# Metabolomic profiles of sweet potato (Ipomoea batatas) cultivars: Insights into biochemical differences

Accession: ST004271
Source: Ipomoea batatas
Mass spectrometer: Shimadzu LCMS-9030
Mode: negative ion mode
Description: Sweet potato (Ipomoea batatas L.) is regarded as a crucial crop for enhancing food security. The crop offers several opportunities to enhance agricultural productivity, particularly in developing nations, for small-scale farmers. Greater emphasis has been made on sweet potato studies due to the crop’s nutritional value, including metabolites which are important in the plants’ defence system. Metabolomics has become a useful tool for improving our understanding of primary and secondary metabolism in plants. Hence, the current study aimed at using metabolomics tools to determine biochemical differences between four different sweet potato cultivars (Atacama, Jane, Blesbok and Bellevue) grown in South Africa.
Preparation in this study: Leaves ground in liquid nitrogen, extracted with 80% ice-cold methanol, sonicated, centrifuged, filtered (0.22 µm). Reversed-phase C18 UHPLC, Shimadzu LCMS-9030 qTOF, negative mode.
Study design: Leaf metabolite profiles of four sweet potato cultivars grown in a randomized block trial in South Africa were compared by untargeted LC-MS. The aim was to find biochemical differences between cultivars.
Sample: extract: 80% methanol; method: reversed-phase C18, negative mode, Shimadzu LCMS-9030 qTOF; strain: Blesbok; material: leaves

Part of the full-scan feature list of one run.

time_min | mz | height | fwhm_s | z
7.24 | 580.1093 | 1.3e3 | 3 | -
7.24 | 580.8401 | 8.3e2 | 4 | -
7.24 | 580.9214 | 7.8e2 | 3 | -
7.25 | 596.1612 | 1.5e3 | 4 | -
7.25 | 595.6458 | 9.3e2 | 2 | -
7.25 | 595.5625 | 1.3e3 | 4 | -
7.25 | 580.3928 | 1.1e3 | 2 | -
7.25 | 579.5187 | 9.7e2 | 1 | -
7.25 | 711.4985 | 8.2e2 | 7 | -
7.26 | 596.1217 | 1.9e3 | 1 | -
7.26 | 579.5378 | 1.5e3 | 1 | 2
7.26 | 596.0087 | 9.2e2 | 1 | -
7.26 | 596.7435 | 7.9e2 | 8 | -
7.26 | 596.8957 | 1.3e3 | 1 | -
7.26 | 579.0828 | 8.6e2 | 2 | -
7.26 | 715.2586 | 2.2e3 | 10 | 1
7.26 | 833.5200 | 8.8e2 | 16 | -
7.26 | 805.2058 | 8.3e2 | 3 | 1
7.26 | 595.8444 | 7.9e2 | 3 | -
7.27 | 595.8208 | 1.1e3 | 2 | -
7.27 | 595.5805 | 8.2e2 | 4 | -
7.27 | 596.4489 | 2.4e3 | 2 | 2
7.27 | 731.2646 | 1.9e3 | 10 | 1
7.28 | 596.4667 | 9.1e2 | 2 | -
7.28 | 393.1380 | 7.9e2 | 6 | -
7.28 | 580.0822 | 1.1e3 | 1 | 3
7.28 | 599.4113 | 8.2e2 | 10 | -
7.29 | 384.9362 | 1.2e3 | 6 | -
7.29 | 596.4923 | 8.7e2 | 2 | -
7.29 | 130.9438 | 2.7e3 | 9 | -
7.29 | 144.9231 | 1.6e3 | 10 | -
7.29 | 553.3165 | 9.9e2 | 3 | -
7.29 | 479.3149 | 8.8e2 | 5 | -
7.29 | 328.9037 | 8.5e2 | 5 | -
7.29 | 923.5242 | 2.0e3 | 4 | 1
7.29 | 951.4798 | 1.7e3 | 4 | 1
7.29 | 719.2588 | 1.3e3 | 5 | 1
7.29 | 445.1314 | 1.2e3 | 6 | -
7.29 | 629.1117 | 1.1e3 | 5 | -
7.29 | 428.1468 | 9.8e2 | 5 | -
7.29 | 783.2467 | 8.9e2 | 10 | -
7.29 | 423.2258 | 8.2e2 | 4 | -
7.29 | 380.1527 | 8.0e2 | 3 | -
7.30 | 535.3863 | 2.1e3 | 6 | -
7.30 | 580.1627 | 1.5e3 | 2 | -
7.30 | 579.0791 | 1.3e3 | 3 | -
7.30 | 580.2244 | 1.2e3 | 2 | 3
7.30 | 580.0708 | 1.2e3 | 2 | -
7.30 | 434.1841 | 1.0e3 | 5 | -
7.30 | 463.2478 | 9.8e2 | 8 | -
7.30 | 581.1112 | 9.6e2 | 3 | -
7.30 | 533.2893 | 9.3e2 | 9 | -
7.30 | 580.4344 | 2.5e3 | 4 | -
7.30 | 464.1515 | 2.5e3 | 6 | 1
7.30 | 425.2704 | 1.8e3 | 6 | 1
7.30 | 596.4528 | 1.4e3 | 3 | -
7.30 | 583.2881 | 1.2e3 | 12 | -
7.30 | 579.8817 | 9.4e2 | 3 | -
7.30 | 799.2526 | 9.0e2 | 7 | -
7.30 | 441.2534 | 2.7e3 | 5 | -
7.30 | 397.1193 | 2.3e3 | 7 | -
7.30 | 579.5392 | 1.5e3 | 3 | -
7.30 | 654.3617 | 1.2e3 | 5 | -
7.30 | 663.4271 | 9.1e2 | 3 | -
7.30 | 423.1475 | 9.0e2 | 7 | -
7.30 | 596.1840 | 9.0e2 | 5 | -
7.30 | 660.3683 | 8.3e2 | 5 | -
7.31 | 316.9478 | 1.3e3 | 6 | -
7.31 | 819.6782 | 9.1e2 | 4 | -
7.31 | 427.1448 | 3.0e3 | 7 | -
7.31 | 112.9852 | 1.9e3 | 6 | -
7.31 | 132.9231 | 1.5e3 | 7 | -
7.31 | 561.1242 | 1.5e3 | 5 | -
7.31 | 580.3954 | 1.3e3 | 2 | -
7.31 | 580.1415 | 1.3e3 | 3 | 1
7.31 | 874.4515 | 1.0e3 | 4 | -
7.31 | 713.5135 | 9.8e2 | 9 | -
7.31 | 725.3559 | 9.2e2 | 6 | -
7.31 | 913.4962 | 8.9e2 | 3 | -
7.31 | 493.1363 | 2.3e3 | 6 | -
7.31 | 659.3654 | 1.9e3 | 6 | -
7.31 | 658.3721 | 1.5e3 | 6 | -
7.31 | 495.1319 | 1.1e3 | 6 | -
7.31 | 192.9286 | 1.0e3 | 6 | -
7.31 | 339.2001 | 9.8e2 | 8 | -
7.31 | 136.8914 | 9.1e2 | 19 | -
7.31 | 442.2562 | 8.1e2 | 6 | -
7.31 | 580.6039 | 8.0e2 | 2 | -
7.32 | 375.1487 | 1.9e3 | 6 | -
7.32 | 540.3318 | 9.6e2 | 5 | -
7.32 | 636.3706 | 9.3e2 | 6 | -
7.32 | 579.8667 | 8.7e2 | 3 | -
7.32 | 580.1991 | 2.0e3 | 1 | -
7.32 | 426.1524 | 1.8e3 | 7 | -
7.32 | 567.2859 | 1.3e3 | 8 | -
7.32 | 452.9236 | 9.3e2 | 5 | -
7.32 | 345.2052 | 9.0e2 | 5 | -
7.32 | 709.4832 | 8.2e2 | 15 | -
7.33 | 406.1458 | 1.7e3 | 11 | -
7.33 | 457.3727 | 1.2e3 | 6 | -
7.33 | 696.3715 | 1.1e3 | 6 | -
7.33 | 697.3732 | 8.1e2 | 5 | -
7.33 | 579.6750 | 1.1e3 | 2 | -
7.33 | 117.9280 | 1.0e3 | 8 | -
7.33 | 536.3893 | 9.8e2 | 6 | -
7.33 | 398.1148 | 2.7e3 | 8 | 1
7.33 | 422.1446 | 1.2e3 | 6 | -
7.33 | 580.2337 | 1.0e3 | 2 | -
7.33 | 869.5225 | 9.1e2 | 6 | 1
7.33 | 581.4110 | 8.8e2 | 2 | -
7.34 | 873.4481 | 1.5e3 | 5 | -
7.34 | 836.5191 | 8.8e2 | 6 | -
7.34 | 323.1891 | 1.0e3 | 5 | -
7.34 | 946.4882 | 9.3e2 | 3 | -
7.34 | 377.2502 | 8.9e2 | 2 | -
7.34 | 938.4553 | 8.1e2 | 4 | -
7.34 | 248.9608 | 1.7e3 | 6 | -
7.34 | 948.4857 | 9.6e2 | 4 | -
7.35 | 579.1714 | 2.7e3 | 3 | -
7.35 | 580.3993 | 1.7e3 | 1 | -
7.35 | 475.2626 | 1.6e3 | 5 | -
7.35 | 905.4744 | 1.4e3 | 7 | -
7.35 | 566.3473 | 3.4e3 | 6 | 1
7.35 | 595.4364 | 3.0e3 | 2 | -
7.35 | 506.3259 | 1.8e3 | 6 | -
7.36 | 683.4677 | 8.1e2 | 8 | -
7.36 | 822.5374 | 1.4e3 | 6 | -
7.36 | 477.3960 | 1.8e3 | 1 | -
7.37 | 485.2788 | 1.3e3 | 8 | -
7.37 | 906.4779 | 9.1e2 | 7 | -
7.37 | 501.2241 | 1.6e3 | 5 | 1
7.37 | 545.2711 | 1.5e3 | 9 | -
7.37 | 595.1799 | 1.3e3 | 2 | -
7.37 | 596.4345 | 1.1e3 | 2 | -
7.38 | 580.1345 | 9.4e2 | 3 | -
7.38 | 446.1601 | 9.1e2 | 1 | -
7.38 | 492.0917 | 8.6e2 | 10 | -
7.38 | 599.1713 | 1.7e3 | 6 | -
7.39 | 503.1956 | 1.8e3 | 5 | -
7.39 | 581.2120 | 2.9e3 | 4 | 1
7.39 | 878.4070 | 2.1e3 | 16 | -
7.39 | 445.1669 | 1.2e3 | 2 | -
7.40 | 944.5034 | 1.4e3 | 6 | 1
7.40 | 649.1993 | 1.3e3 | 4 | -
7.40 | 879.4818 | 1.7e3 | 5 | 1
7.40 | 595.1644 | 1.7e3 | 3 | -
7.40 | 481.7236 | 1.2e3 | 2 | -
7.40 | 481.7777 | 1.2e3 | 2 | -
7.40 | 544.1614 | 8.9e2 | 3 | -
7.41 | 446.7464 | 1.8e3 | 9 | -
7.41 | 915.4866 | 1.7e3 | 4 | -
7.41 | 585.1549 | 1.2e3 | 8 | -
7.41 | 481.5456 | 1.0e3 | 1 | -
7.41 | 482.8288 | 9.6e2 | 6 | -
7.41 | 445.7098 | 2.2e3 | 4 | -
7.41 | 447.0997 | 1.4e3 | 4 | -
7.41 | 958.5462 | 1.4e3 | 6 | -
7.41 | 481.9759 | 1.3e3 | 2 | -
7.41 | 481.7556 | 1.0e3 | 4 | -
7.41 | 481.6656 | 9.7e2 | 1 | -
7.41 | 482.8021 | 9.3e2 | 7 | -
7.41 | 445.6830 | 3.0e3 | 8 | -
7.41 | 481.4915 | 2.8e3 | 1 | -
7.41 | 482.3817 | 1.9e3 | 4 | -
7.41 | 481.9542 | 1.6e3 | 2 | -
7.42 | 445.9967 | 2.1e3 | 3 | -
7.42 | 927.5021 | 2.0e3 | 7 | -
7.42 | 566.1351 | 1.3e3 | 7 | 1
7.42 | 447.3724 | 8.6e2 | 2 | -
7.42 | 481.6280 | 8.5e2 | 2 | -
7.42 | 613.1506 | 8.4e2 | 5 | -
7.42 | 481.8943 | 1.8e3 | 2 | -
7.42 | 446.6977 | 1.7e3 | 11 | -
7.42 | 985.5061 | 1.5e3 | 5 | 1
7.42 | 446.5469 | 1.4e3 | 9 | -
7.42 | 447.5559 | 1.2e3 | 2 | -
7.42 | 565.1395 | 1.2e3 | 7 | -
7.42 | 548.1672 | 1.1e3 | 8 | -
7.42 | 477.3984 | 1.0e3 | 2 | -
7.42 | 600.1663 | 1.0e3 | 9 | -
7.42 | 565.1948 | 1.0e3 | 14 | -
7.42 | 482.6461 | 9.8e2 | 4 | -
7.42 | 481.6466 | 9.7e2 | 1 | -
7.42 | 578.2070 | 7.9e2 | 2 | -
7.42 | 914.4671 | 2.2e3 | 6 | -
7.42 | 446.8037 | 1.9e3 | 7 | 1
7.42 | 447.0019 | 1.2e3 | 7 | -
7.42 | 447.1736 | 1.1e3 | 9 | 1
7.43 | 445.9198 | 2.2e3 | 5 | -
7.43 | 277.1231 | 2.2e3 | 2 | -
7.43 | 446.7215 | 1.9e3 | 9 | -
7.43 | 446.0222 | 1.8e3 | 6 | -
7.43 | 445.6201 | 1.2e3 | 9 | -
7.43 | 447.1239 | 1.0e3 | 2 | -
7.43 | 482.6752 | 8.5e2 | 6 | -
7.43 | 981.4493 | 8.1e2 | 3 | -
7.43 | 963.5240 | 2.6e3 | 7 | 1
7.43 | 446.5999 | 2.0e3 | 9 | -
7.43 | 445.6519 | 1.9e3 | 6 | -
7.43 | 446.5717 | 1.8e3 | 10 | -
7.43 | 446.4466 | 1.7e3 | 6 | -
7.43 | 481.6913 | 1.3e3 | 2 | -
7.43 | 482.7774 | 1.2e3 | 8 | -
7.43 | 447.4974 | 8.7e2 | 11 | -
7.44 | 446.8368 | 2.1e3 | 4 | -
7.44 | 577.2068 | 1.6e3 | 7 | -
7.44 | 555.3999 | 1.4e3 | 2 | -
7.44 | 528.1602 | 1.3e3 | 6 | -
7.44 | 446.9195 | 1.2e3 | 3 | -
7.44 | 447.6098 | 9.8e2 | 10 | 2
7.44 | 482.5941 | 9.6e2 | 4 | -
7.44 | 482.8864 | 9.2e2 | 6 | -
7.44 | 481.6022 | 8.8e2 | 2 | -
7.44 | 445.9713 | 2.4e3 | 7 | 2
7.44 | 445.5748 | 2.4e3 | 8 | -
7.44 | 446.7742 | 1.9e3 | 6 | -
7.44 | 484.2662 | 1.8e3 | 10 | -
7.44 | 445.4808 | 1.7e3 | 2 | -
7.44 | 579.1880 | 1.6e3 | 4 | 1
7.44 | 481.7895 | 1.2e3 | 1 | -
7.44 | 586.1631 | 1.1e3 | 10 | -
7.44 | 448.0464 | 1.0e3 | 10 | -
7.44 | 447.6926 | 8.4e2 | 6 | -
7.44 | 543.2140 | 2.2e3 | 13 | 1
7.44 | 481.7799 | 1.9e3 | 1 | -
7.44 | 556.8450 | 1.3e3 | 1 | -
7.44 | 447.0689 | 1.3e3 | 9 | -
7.44 | 447.5811 | 1.2e3 | 6 | 2
7.44 | 481.4593 | 7.9e2 | 7 | -
7.45 | 555.5660 | 2.3e3 | 6 | -
7.45 | 557.0720 | 2.1e3 | 6 | -
7.45 | 893.4861 | 1.4e3 | 8 | -
7.45 | 482.0104 | 1.3e3 | 4 | -
7.45 | 556.4970 | 1.3e3 | 1 | -
7.45 | 446.8677 | 1.2e3 | 9 | -
7.45 | 476.3859 | 1.1e3 | 2 | -
7.45 | 482.2210 | 1.1e3 | 1 | 2
7.45 | 446.9712 | 8.9e2 | 9 | -
7.45 | 481.2136 | 7.9e2 | 3 | -
7.45 | 445.8129 | 3.0e3 | 4 | -
7.45 | 564.1361 | 2.9e3 | 8 | -
7.45 | 445.7610 | 2.5e3 | 7 | -
7.45 | 446.6722 | 2.0e3 | 9 | -
7.45 | 446.4945 | 1.8e3 | 11 | -
7.45 | 556.5748 | 1.8e3 | 2 | -
7.45 | 446.6471 | 1.6e3 | 9 | -
7.45 | 445.6050 | 1.5e3 | 8 | -
7.45 | 556.3767 | 1.4e3 | 1 | -
7.45 | 557.3946 | 1.2e3 | 5 | -
7.45 | 915.4740 | 1.1e3 | 5 | -
7.45 | 482.8567 | 9.2e2 | 7 | 3
7.45 | 959.5480 | 9.0e2 | 6 | -
7.45 | 557.0018 | 1.6e3 | 8 | -
7.45 | 555.7716 | 1.2e3 | 3 | -
7.45 | 555.6961 | 1.1e3 | 3 | -
7.45 | 928.5053 | 1.1e3 | 8 | -
7.46 | 445.5457 | 2.4e3 | 7 | -
7.46 | 278.1611 | 1.9e3 | 1 | -
7.46 | 543.1679 | 1.8e3 | 7 | -
7.46 | 446.6267 | 1.8e3 | 7 | -
7.46 | 595.1720 | 1.2e3 | 3 | -
7.46 | 555.8913 | 2.5e3 | 2 | 3
7.46 | 557.3697 | 1.6e3 | 4 | -
7.46 | 481.7319 | 1.3e3 | 2 | -
7.46 | 481.4392 | 1.0e3 | 4 | -
7.46 | 482.4911 | 9.4e2 | 3 | -
7.46 | 447.7242 | 9.3e2 | 2 | -
7.46 | 447.5458 | 8.5e2 | 7 | -
7.46 | 557.5149 | 8.0e2 | 7 | -
7.46 | 696.2137 | 7.9e2 | 3 | -
7.47 | 476.4003 | 1.9e3 | 3 | -
7.47 | 557.1634 | 1.9e3 | 3 | 1
7.47 | 655.2112 | 1.5e3 | 5 | 1
7.47 | 447.1455 | 1.4e3 | 9 | -
7.47 | 445.1760 | 1.3e3 | 1 | -
7.47 | 557.8116 | 1.1e3 | 8 | -
7.47 | 446.0006 | 1.8e3 | 5 | -
7.47 | 556.7767 | 1.5e3 | 8 | -
7.47 | 556.8378 | 1.4e3 | 6 | -
7.47 | 557.4839 | 1.2e3 | 2 | -
7.47 | 556.2469 | 1.2e3 | 4 | 3
7.47 | 557.9389 | 1.0e3 | 5 | 1
7.47 | 557.9684 | 9.3e2 | 5 | -
7.47 | 482.4079 | 2.0e3 | 3 | -
7.47 | 557.4470 | 1.4e3 | 9 | -
7.47 | 447.6389 | 1.1e3 | 11 | -
7.47 | 447.0358 | 1.1e3 | 9 | -
7.48 | 555.9038 | 3.0e3 | 3 | -
7.48 | 556.1140 | 2.7e3 | 2 | -
7.48 | 482.3757 | 2.5e3 | 2 | -
7.48 | 555.9931 | 2.2e3 | 2 | -
7.48 | 556.6342 | 1.4e3 | 3 | -
7.48 | 544.1709 | 9.0e2 | 2 | -
7.48 | 556.1395 | 3.0e3 | 2 | -
7.48 | 556.8596 | 2.2e3 | 5 | 3
7.48 | 446.5218 | 2.2e3 | 9 | 1
7.48 | 446.3920 | 2.0e3 | 12 | -
7.48 | 557.1370 | 1.9e3 | 3 | -
7.48 | 446.2034 | 1.9e3 | 6 | -
7.48 | 555.6665 | 1.6e3 | 1 | -
7.48 | 556.7478 | 1.4e3 | 6 | -
7.48 | 556.2148 | 1.4e3 | 2 | 2
7.48 | 555.6296 | 1.3e3 | 4 | -
7.48 | 558.4242 | 1.2e3 | 5 | -
7.48 | 481.4909 | 2.0e3 | 2 | -
7.48 | 555.5314 | 2.0e3 | 6 | 3
7.48 | 555.7306 | 1.3e3 | 4 | -
7.48 | 445.6354 | 1.2e3 | 10 | -
7.48 | 482.7161 | 1.0e3 | 2 | -
7.49 | 557.1054 | 1.3e3 | 4 | -
7.49 | 625.2744 | 1.2e3 | 5 | -
7.49 | 557.4174 | 2.5e3 | 5 | -
7.49 | 481.8375 | 1.2e3 | 1 | -
7.49 | 482.0338 | 1.1e3 | 4 | -
7.49 | 482.0638 | 8.3e2 | 9 | -
7.50 | 556.0082 | 1.9e3 | 2 | -
7.50 | 555.9555 | 1.5e3 | 4 | -
7.50 | 446.8951 | 1.0e3 | 9 | -
7.50 | 482.7500 | 9.2e2 | 9 | -
7.50 | 544.1634 | 8.4e2 | 2 | -
7.50 | 555.8057 | 2.0e3 | 2 | -
7.50 | 555.7140 | 1.9e3 | 4 | -
7.50 | 555.9427 | 1.8e3 | 2 | -
7.50 | 446.9433 | 1.1e3 | 9 | -
7.50 | 555.6837 | 1.2e3 | 3 | -
7.50 | 695.2087 | 1.2e3 | 10 | -
7.50 | 879.4100 | 8.9e2 | 15 | -
7.50 | 482.1389 | 8.3e2 | 2 | -
7.50 | 657.2120 | 8.3e2 | 9 | -
7.51 | 445.7635 | 1.9e3 | 1 | -
7.51 | 572.2934 | 1.7e3 | 8 | -
7.51 | 278.1516 | 1.6e3 | 2 | -
7.51 | 447.6723 | 1.2e3 | 2 | -
7.51 | 555.5970 | 2.1e3 | 3 | -
7.51 | 556.4979 | 1.5e3 | 2 | -
7.51 | 557.0345 | 1.4e3 | 7 | -
7.51 | 445.6976 | 1.0e3 | 2 | -
7.51 | 447.2041 | 9.8e2 | 11 | -
7.51 | 557.8611 | 9.4e2 | 4 | 3
7.51 | 595.4011 | 9.0e2 | 3 | -
7.51 | 556.5419 | 1.7e3 | 3 | -
7.51 | 481.3622 | 1.4e3 | 10 | -
7.51 | 567.3500 | 7.9e2 | 7 | -
7.52 | 555.8722 | 2.9e3 | 2 | -
7.52 | 556.6900 | 1.4e3 | 11 | 1
7.52 | 445.5487 | 1.6e3 | 3 | -
7.53 | 556.4576 | 2.5e3 | 3 | -
7.53 | 445.7107 | 1.3e3 | 2 | -
7.53 | 481.5031 | 1.0e3 | 2 | -
7.53 | 556.6297 | 8.3e2 | 1 | -
7.53 | 354.2522 | 8.0e2 | 5 | -
7.53 | 556.8077 | 2.3e3 | 6 | -
7.53 | 556.9434 | 1.9e3 | 7 | -
7.53 | 555.0761 | 1.6e3 | 2 | -
7.53 | 481.8879 | 9.8e2 | 2 | -
7.53 | 557.4796 | 9.6e2 | 9 | -
7.53 | 445.8351 | 2.5e3 | 1 | -
7.53 | 556.5696 | 1.0e3 | 6 | -
7.53 | 117.9284 | 8.3e2 | 4 | -
7.54 | 556.2060 | 3.2e3 | 2 | -
7.54 | 446.3669 | 2.5e3 | 4 | -
7.54 | 555.5046 | 9.2e2 | 4 | -
7.54 | 635.2524 | 2.6e3 | 6 | -
7.54 | 556.6086 | 1.2e3 | 5 | -
7.55 | 556.8879 | 2.1e3 | 8 | 1
7.55 | 556.5272 | 2.0e3 | 3 | -
7.55 | 555.9423 | 2.0e3 | 2 | -
7.55 | 556.9716 | 1.9e3 | 9 | -
7.55 | 555.6979 | 1.4e3 | 4 | -
7.55 | 353.2492 | 1.9e3 | 5 | -
7.55 | 556.2469 | 1.4e3 | 1 | -
7.55 | 445.5131 | 9.2e2 | 2 | -
7.56 | 556.0439 | 1.9e3 | 2 | -
7.56 | 555.9192 | 1.8e3 | 2 | -
7.56 | 636.2561 | 1.3e3 | 6 | -
7.56 | 481.4953 | 8.9e2 | 3 | -
7.56 | 557.3955 | 2.1e3 | 2 | -
7.56 | 445.7214 | 1.4e3 | 1 | -
7.56 | 445.6782 | 1.3e3 | 2 | -
7.56 | 649.1985 | 1.1e3 | 7 | -
7.57 | 445.7435 | 2.2e3 | 2 | -
7.57 | 555.9551 | 1.6e3 | 1 | -
7.57 | 445.6506 | 1.6e3 | 1 | -
7.57 | 581.2111 | 2.1e3 | 6 | 1
7.57 | 555.7978 | 1.4e3 | 2 | -
7.57 | 555.7209 | 1.4e3 | 4 | -
7.58 | 555.5382 | 2.1e3 | 3 | -
7.58 | 445.6050 | 1.5e3 | 1 | -
7.58 | 555.5727 | 1.9e3 | 1 | -
7.58 | 556.8395 | 8.5e2 | 2 | -
7.58 | 445.6740 | 1.5e3 | 2 | -
7.58 | 446.0907 | 1.4e3 | 2 | -
7.59 | 429.1602 | 1.1e3 | 4 | -
7.59 | 555.6855 | 9.2e2 | 2 | -
7.59 | 661.3982 | 8.8e2 | 6 | -
7.60 | 445.4643 | 1.8e3 | 1 | 2
7.60 | 446.1380 | 1.0e3 | 4 | -
7.60 | 445.6843 | 2.1e3 | 1 | -
7.60 | 555.3997 | 1.4e3 | 9 | -
7.60 | 483.1945 | 1.1e3 | 3 | -
